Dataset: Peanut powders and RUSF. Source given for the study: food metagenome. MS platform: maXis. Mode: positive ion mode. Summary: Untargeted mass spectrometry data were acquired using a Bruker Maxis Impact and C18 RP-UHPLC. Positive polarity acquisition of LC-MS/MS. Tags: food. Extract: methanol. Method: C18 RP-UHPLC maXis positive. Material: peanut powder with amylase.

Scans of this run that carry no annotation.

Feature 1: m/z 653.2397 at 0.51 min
{130.051, 5}|{136.075, 26}|{146.060, 6}|{147.043, 4}|{165.055, 37}|{166.059, 4}|{182.082, 89}|{183.085, 11}|{202.088, 5}|{248.092, 7}|{293.117, 4}|{294.097, 18}|{311.078, 5}|{311.124, 100}|{312.126, 16}|{365.105, 5}

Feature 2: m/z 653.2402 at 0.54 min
{130.050, 5}|{136.076, 21}|{165.055, 36}|{182.081, 100}|{183.087, 11}|{202.088, 5}|{248.091, 8}|{294.097, 11}|{311.079, 6}|{311.123, 98}|{312.128, 25}|{365.105, 7}

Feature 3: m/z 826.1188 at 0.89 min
{188.071, 38}|{189.074, 6}|{205.098, 11}|{622.030, 100}|{623.032, 14}

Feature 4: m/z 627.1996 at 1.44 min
{204.037, 7}|{222.042, 6}|{240.057, 4}|{295.130, 8}|{315.065, 5}|{333.077, 39}|{334.077, 9}|{351.086, 44}|{352.084, 10}|{355.059, 4}|{462.125, 5}|{498.147, 8}|{542.013, 8}|{623.942, 4}|{624.036, 100}|{625.039, 15}|{627.197, 6}

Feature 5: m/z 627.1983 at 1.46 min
{166.086, 10}|{204.036, 15}|{222.044, 11}|{240.052, 6}|{288.056, 6}|{289.084, 6}|{290.085, 6}|{295.130, 8}|{305.082, 8}|{315.071, 7}|{333.076, 70}|{334.072, 9}|{351.085, 74}|{352.095, 16}|{369.097, 5}|{462.116, 8}|{479.998, 8}|{498.160, 15}|{542.008, 16}|{560.018, 6}|{623.029, 7}|{624.031, 100}|{625.037, 28}|{627.195, 19}

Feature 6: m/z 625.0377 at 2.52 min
{477.989, 5}|{540.006, 13}|{558.017, 5}|{622.029, 100}|{623.032, 18}

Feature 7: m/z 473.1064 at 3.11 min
{85.030, 5}|{127.038, 7}|{130.065, 34}|{131.068, 7}|{144.080, 12}|{146.060, 12}|{164.988, 7}|{172.076, 27}|{176.071, 22}|{185.041, 18}|{226.087, 5}|{244.099, 9}|{311.052, 100}|{312.056, 26}|{434.140, 5}|{473.105, 61}

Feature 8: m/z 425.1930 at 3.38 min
{127.041, 3}|{147.092, 32}|{148.096, 4}|{159.091, 4}|{189.107, 3}|{261.029, 2}|{281.148, 9}|{295.194, 3}|{323.160, 19}|{324.165, 2}|{331.226, 3}|{363.194, 12}|{364.197, 4}|{365.171, 23}|{366.176, 8}|{407.179, 4}|{408.195, 2}|{425.193, 100}

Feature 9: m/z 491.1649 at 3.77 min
{136.078, 5}|{183.151, 6}|{211.142, 5}|{213.069, 4}|{233.133, 7}|{234.132, 5}|{261.118, 6}|{265.088, 4}|{281.152, 5}|{329.108, 9}|{347.124, 14}|{378.203, 13}|{389.139, 5}|{411.151, 6}|{429.163, 84}|{430.170, 18}|{431.145, 11}|{473.158, 5}|{491.163, 100}

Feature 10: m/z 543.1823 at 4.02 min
{136.075, 6}|{146.060, 38}|{147.063, 11}|{162.055, 7}|{174.055, 13}|{181.085, 6}|{203.052, 6}|{204.103, 7}|{233.124, 6}|{261.120, 6}|{383.889, 6}|{543.186, 100}

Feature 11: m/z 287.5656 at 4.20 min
{118.042, 8}|{145.030, 4}|{168.057, 6}|{186.069, 4}|{196.052, 5}|{197.059, 5}|{213.056, 6}|{225.054, 15}|{226.061, 5}|{229.086, 17}|{242.058, 32}|{243.061, 5}|{270.054, 59}|{271.055, 11}|{272.059, 7}|{285.076, 100}

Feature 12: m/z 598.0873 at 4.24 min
{145.029, 27}|{151.040, 26}|{173.022, 46}|{177.055, 83}|{178.059, 8}|{199.037, 35}|{257.029, 7}|{271.057, 6}|{275.039, 33}|{309.008, 68}|{310.013, 9}|{327.018, 58}|{328.018, 10}|{337.057, 8}|{345.030, 70}|{346.032, 7}|{347.033, 8}|{363.038, 34}|{364.049, 8}|{369.025, 9}|{383.061, 6}|{387.042, 13}|{407.059, 14}|{411.053, 6}|{423.040, 10}|{425.069, 100}|{426.072, 14}|{451.082, 12}|{471.062, 24}|{472.066, 14}|{489.070, 17}|{513.071, 6}|{525.088, 7}|{531.084, 20}|{549.089, 12}|{558.075, 6}

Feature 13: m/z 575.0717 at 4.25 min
{145.029, 38}|{149.058, 5}|{151.038, 9}|{177.055, 100}|{178.058, 6}|{271.061, 33}

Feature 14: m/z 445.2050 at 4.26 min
{201.038, 3}|{231.018, 4}|{313.161, 3}|{333.080, 40}|{334.082, 6}|{335.091, 5}|{445.205, 100}

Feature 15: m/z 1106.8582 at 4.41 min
{133.050, 7}|{141.018, 14}|{145.049, 13}|{159.027, 10}|{162.056, 12}|{163.061, 35}|{163.147, 8}|{177.038, 17}|{177.167, 14}|{205.159, 7}|{207.067, 10}|{207.175, 7}|{212.104, 8}|{233.192, 7}|{259.080, 7}|{309.154, 7}|{321.081, 8}|{339.085, 8}|{381.319, 11}|{409.346, 17}|{415.233, 19}|{421.344, 88}|{422.353, 26}|{423.354, 12}|{424.374, 8}|{439.357, 100}|{440.361, 34}|{457.368, 45}|{458.366, 14}|{554.383, 7}|{571.393, 12}|{597.381, 9}|{615.389, 12}|{950.955, 8}|{951.467, 7}|{983.513, 7}

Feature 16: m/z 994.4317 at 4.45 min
{136.076, 43}|{159.091, 22}|{181.097, 12}|{188.071, 54}|{205.097, 100}|{206.101, 9}|{209.092, 10}|{245.128, 10}|{271.061, 12}|{273.125, 56}|{274.128, 13}|{301.120, 44}|{306.145, 53}|{314.147, 20}|{318.145, 35}|{342.142, 14}|{356.163, 14}|{374.170, 14}|{384.158, 12}|{389.184, 11}|{401.179, 9}|{402.170, 25}|{403.168, 12}|{419.193, 42}|{505.214, 10}|{542.245, 9}|{588.248, 53}|{589.248, 19}|{605.272, 13}|{606.258, 69}|{607.260, 23}|{623.278, 13}|{976.415, 18}|{977.430, 12}|{991.046, 11}|{994.430, 31}

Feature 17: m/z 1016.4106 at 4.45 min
{192.067, 5}|{628.240, 8}|{922.778, 4}|{1016.413, 100}

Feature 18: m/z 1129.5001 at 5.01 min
{204.087, 47}|{205.072, 78}|{229.075, 53}|{423.358, 74}|{523.141, 56}|{1127.480, 100}

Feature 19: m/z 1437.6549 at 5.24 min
{97.030, 4}|{109.029, 33}|{127.039, 12}|{139.038, 7}|{157.050, 10}|{163.062, 8}|{169.050, 100}|{170.053, 8}|{175.062, 14}|{229.071, 40}|{230.073, 4}|{289.092, 54}|{290.096, 5}|{331.104, 6}|{439.361, 6}|{463.146, 35}|{464.148, 7}

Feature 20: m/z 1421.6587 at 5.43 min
{109.029, 31}|{127.039, 5}|{139.040, 4}|{169.050, 100}|{170.053, 8}|{211.061, 9}|{271.082, 19}|{331.103, 64}|{332.106, 9}|{421.347, 13}|{422.350, 5}|{439.357, 23}|{440.361, 7}|{457.368, 21}|{458.371, 7}|{615.390, 5}

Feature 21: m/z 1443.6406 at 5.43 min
{109.029, 11}|{127.039, 2}|{139.040, 2}|{147.066, 2}|{163.058, 2}|{169.050, 38}|{170.055, 3}|{211.060, 3}|{271.081, 3}|{331.103, 25}|{332.107, 4}|{421.345, 2}|{422.346, 3}|{439.360, 4}|{440.363, 3}|{445.131, 2}|{457.365, 5}|{458.377, 3}|{507.129, 5}|{615.383, 2}|{959.496, 9}|{960.508, 5}|{981.507, 4}|{982.507, 4}|{997.480, 2}|{998.513, 2}|{1135.537, 2}|{1136.531, 2}|{1443.641, 100}

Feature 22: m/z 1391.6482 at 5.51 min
{109.029, 36}|{141.018, 4}|{169.050, 100}|{170.053, 10}|{211.061, 11}|{271.082, 14}|{331.103, 56}|{332.105, 8}|{421.347, 16}|{439.357, 25}|{440.362, 8}|{457.367, 27}|{458.369, 8}|{615.388, 7}

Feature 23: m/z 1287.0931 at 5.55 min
{109.029, 36}|{127.040, 5}|{139.040, 5}|{169.050, 100}|{170.053, 10}|{211.062, 9}|{271.082, 20}|{331.103, 59}|{332.106, 8}|{421.347, 10}|{422.349, 5}|{439.357, 19}|{440.359, 6}|{457.369, 15}|{458.372, 5}|{835.445, 74}|{836.448, 28}|{837.450, 8}|{959.503, 10}|{960.500, 6}|{967.488, 4}|{1135.529, 9}

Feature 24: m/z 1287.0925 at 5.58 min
{109.029, 37}|{169.050, 100}|{170.051, 10}|{193.164, 5}|{211.058, 6}|{271.085, 9}|{331.102, 64}|{421.348, 6}|{439.358, 13}|{440.363, 6}|{457.367, 15}|{458.374, 6}|{677.371, 5}|{835.443, 58}|{836.450, 21}|{837.463, 6}|{959.494, 17}|{967.496, 5}|{1135.530, 9}|{1267.575, 26}|{1268.591, 20}|{1269.569, 9}|{1283.580, 5}|{1284.080, 6}

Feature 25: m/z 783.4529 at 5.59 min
{141.018, 28}|{149.133, 7}|{159.028, 12}|{161.134, 8}|{163.149, 5}|{175.148, 10}|{177.042, 7}|{177.164, 13}|{187.147, 8}|{189.166, 9}|{191.181, 5}|{193.158, 8}|{195.176, 9}|{201.163, 8}|{203.179, 11}|{207.176, 8}|{215.180, 8}|{219.176, 6}|{231.172, 5}|{233.193, 7}|{245.188, 7}|{263.203, 18}|{381.315, 13}|{399.327, 6}|{411.361, 5}|{421.349, 45}|{422.351, 15}|{439.356, 82}|{440.362, 26}|{441.371, 7}|{457.368, 100}|{458.372, 26}|{459.378, 7}|{615.385, 10}|{656.271, 5}|{656.763, 7}

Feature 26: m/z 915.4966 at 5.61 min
{133.049, 13}|{133.103, 9}|{135.115, 9}|{141.017, 19}|{149.131, 8}|{159.029, 9}|{169.049, 6}|{177.046, 7}|{177.162, 11}|{189.162, 12}|{197.133, 7}|{201.165, 11}|{207.174, 10}|{219.173, 8}|{221.189, 8}|{273.057, 10}|{285.229, 7}|{313.253, 7}|{381.309, 9}|{403.336, 16}|{404.340, 10}|{409.351, 14}|{421.346, 79}|{422.352, 36}|{423.353, 12}|{439.358, 100}|{440.360, 40}|{441.365, 9}|{457.369, 61}|{458.371, 18}|{535.377, 7}|{553.390, 7}|{571.397, 10}|{597.378, 10}|{598.388, 9}|{615.391, 10}

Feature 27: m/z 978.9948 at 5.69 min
{85.030, 6}|{97.027, 7}|{136.079, 6}|{145.049, 12}|{163.060, 22}|{274.147, 4}|{279.055, 6}|{347.095, 8}|{423.075, 6}|{423.359, 13}|{424.369, 4}|{431.117, 6}|{441.374, 10}|{461.127, 11}|{497.098, 6}|{499.242, 41}|{499.744, 20}|{500.238, 9}|{500.743, 7}|{508.750, 5}|{523.128, 100}|{524.134, 24}|{525.136, 4}|{539.086, 5}|{541.144, 6}|{557.090, 5}|{617.414, 7}|{668.793, 4}|{749.310, 10}

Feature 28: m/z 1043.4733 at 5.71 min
{141.022, 10}|{147.068, 10}|{163.061, 6}|{201.165, 10}|{217.197, 8}|{405.351, 27}|{423.363, 100}|{424.367, 25}|{425.379, 7}|{539.086, 13}|{581.388, 9}|{599.396, 12}|{997.470, 57}|{998.470, 39}|{999.471, 12}|{1003.485, 29}|{1004.489, 38}|{1005.491, 17}|{1015.470, 9}|{1016.474, 5}

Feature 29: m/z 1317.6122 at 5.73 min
{109.029, 29}|{127.042, 11}|{133.049, 4}|{145.050, 7}|{169.050, 100}|{170.053, 7}|{187.061, 12}|{205.070, 24}|{211.063, 9}|{271.081, 15}|{331.102, 50}|{332.106, 9}|{421.346, 11}|{439.358, 18}|{440.360, 7}|{457.367, 11}

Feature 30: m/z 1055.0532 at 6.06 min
{127.039, 5}|{129.054, 4}|{141.017, 6}|{145.050, 23}|{163.062, 4}|{177.164, 4}|{201.164, 6}|{203.180, 6}|{217.197, 6}|{405.351, 22}|{406.353, 7}|{423.362, 100}|{424.368, 30}|{425.367, 4}|{441.375, 10}|{567.405, 11}|{568.406, 5}|{581.383, 8}|{599.397, 9}|{600.400, 5}

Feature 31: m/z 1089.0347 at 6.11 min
{85.028, 13}|{101.022, 6}|{127.042, 20}|{129.054, 10}|{145.051, 15}|{147.064, 14}|{163.060, 8}|{205.163, 5}|{217.193, 5}|{405.355, 10}|{423.364, 26}|{424.368, 15}|{445.134, 11}|{482.233, 5}|{489.127, 5}|{507.134, 100}|{508.137, 33}|{581.371, 6}|{599.394, 5}|{702.417, 6}|{724.802, 6}|{836.424, 5}|{963.452, 10}|{964.458, 9}|{981.478, 5}|{982.458, 5}

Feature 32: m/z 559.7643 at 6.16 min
{85.028, 10}|{95.087, 6}|{107.088, 8}|{127.038, 30}|{133.100, 10}|{159.116, 8}|{161.134, 9}|{170.997, 17}|{173.134, 9}|{175.148, 7}|{182.993, 7}|{185.011, 6}|{189.163, 6}|{201.163, 5}|{203.179, 16}|{227.179, 6}|{231.020, 24}|{249.027, 23}|{305.020, 57}|{306.025, 8}|{317.055, 9}|{323.029, 12}|{365.038, 8}|{377.078, 7}|{391.054, 13}|{395.091, 6}|{451.075, 100}|{452.078, 13}|{466.220, 6}|{475.224, 10}|{511.098, 10}|{539.254, 15}|{539.755, 10}|{548.257, 27}|{548.754, 18}|{549.264, 8}

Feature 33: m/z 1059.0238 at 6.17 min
{85.030, 4}|{101.026, 5}|{127.038, 6}|{129.055, 5}|{145.050, 18}|{217.195, 4}|{301.092, 10}|{415.124, 6}|{423.363, 10}|{424.361, 7}|{459.112, 7}|{477.122, 100}|{478.124, 16}|{933.457, 6}|{934.455, 5}

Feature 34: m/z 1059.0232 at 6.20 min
{85.029, 9}|{127.039, 6}|{145.051, 8}|{147.065, 6}|{173.136, 5}|{177.162, 5}|{189.164, 8}|{191.184, 6}|{301.087, 8}|{385.111, 5}|{405.342, 5}|{407.366, 15}|{408.372, 8}|{423.363, 19}|{424.361, 6}|{477.123, 100}|{478.127, 16}|{783.426, 5}

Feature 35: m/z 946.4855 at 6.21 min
{141.017, 1}|{145.050, 2}|{269.064, 2}|{281.064, 1}|{299.071, 2}|{343.065, 3}|{361.075, 25}|{362.081, 5}|{377.040, 1}|{424.369, 1}|{607.403, 1}|{665.755, 2}|{946.487, 100}

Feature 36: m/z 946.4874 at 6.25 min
{299.073, 3}|{343.061, 6}|{361.073, 35}|{362.082, 6}|{423.366, 3}|{437.199, 2}|{441.373, 2}|{946.486, 100}

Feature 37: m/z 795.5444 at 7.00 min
{795.542, 100}

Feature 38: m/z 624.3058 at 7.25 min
{540.007, 10}|{622.029, 100}

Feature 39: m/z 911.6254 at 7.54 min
{184.078, 5}|{911.627, 100}

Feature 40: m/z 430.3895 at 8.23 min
{90.977, 14}|{128.955, 5}|{158.963, 8}|{311.294, 100}|{312.300, 30}|{430.388, 15}
